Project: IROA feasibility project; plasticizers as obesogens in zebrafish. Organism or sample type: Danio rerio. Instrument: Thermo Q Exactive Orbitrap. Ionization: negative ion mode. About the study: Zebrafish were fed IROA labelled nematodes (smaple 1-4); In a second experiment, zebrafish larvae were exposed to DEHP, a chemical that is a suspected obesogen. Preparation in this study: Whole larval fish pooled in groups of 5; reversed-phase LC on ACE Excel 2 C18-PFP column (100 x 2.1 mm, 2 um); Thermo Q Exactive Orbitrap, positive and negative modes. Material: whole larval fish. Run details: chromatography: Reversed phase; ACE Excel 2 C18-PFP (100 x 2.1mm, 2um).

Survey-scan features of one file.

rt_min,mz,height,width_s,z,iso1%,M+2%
0.65,780.778,5.3e4,1,-,-,-
0.65,746.784,5.3e4,1,-,-,-
0.65,478.852,5.0e4,2,-,-,-
0.65,410.837,5.0e4,3,-,-,-
0.65,650.777,4.5e4,1,-,-,-
0.65,848.765,3.5e4,1,-,-,-
0.65,892.800,2.9e4,2,-,-,-
0.65,372.881,2.7e4,2,-,-,-
0.65,582.789,2.6e4,2,-,-,-
0.65,284.927,2.6e4,2,-,-,-
0.65,668.933,2.4e4,1,-,-,-
0.65,474.844,2.4e4,1,-,-,-
0.65,195.986,2.2e4,3,-,-,-
0.65,482.856,1.3e5,2,1,7,-
0.65,856.759,1.0e5,2,1,46,32
0.65,412.851,8.8e4,2,-,-,-
0.65,872.725,8.7e4,1,-,-,-
0.65,736.751,8.6e4,1,-,-,-
0.65,498.831,7.8e4,2,-,-,-
0.65,199.981,5.2e4,3,-,-,-
0.65,718.766,5.0e4,1,-,-,-
0.65,830.755,3.8e4,1,-,-,-
0.65,738.748,3.6e4,1,-,-,-
0.65,670.767,3.6e4,1,-,-,-
0.65,854.742,3.3e4,2,-,-,-
0.65,428.826,3.2e4,2,-,-,-
0.65,796.755,3.0e4,1,-,-,-
0.65,167.991,2.8e4,2,-,-,-
0.65,792.792,2.5e4,2,-,-,-
0.65,494.798,2.4e4,3,-,-,-
0.65,113.981,2.3e4,3,-,-,-
0.65,992.728,2.3e4,1,-,-,-
0.65,614.794,2.2e4,1,-,-,-
0.65,448.996,2.1e4,1,-,-,-
0.66,516.819,1.5e5,1,-,-,-
0.66,414.868,9.8e4,3,-,-,-
0.66,804.739,9.2e4,1,-,-,-
0.66,668.768,8.2e4,1,-,-,-
0.66,296.882,8.0e4,2,-,-,-
0.66,566.817,6.9e4,2,-,-,-
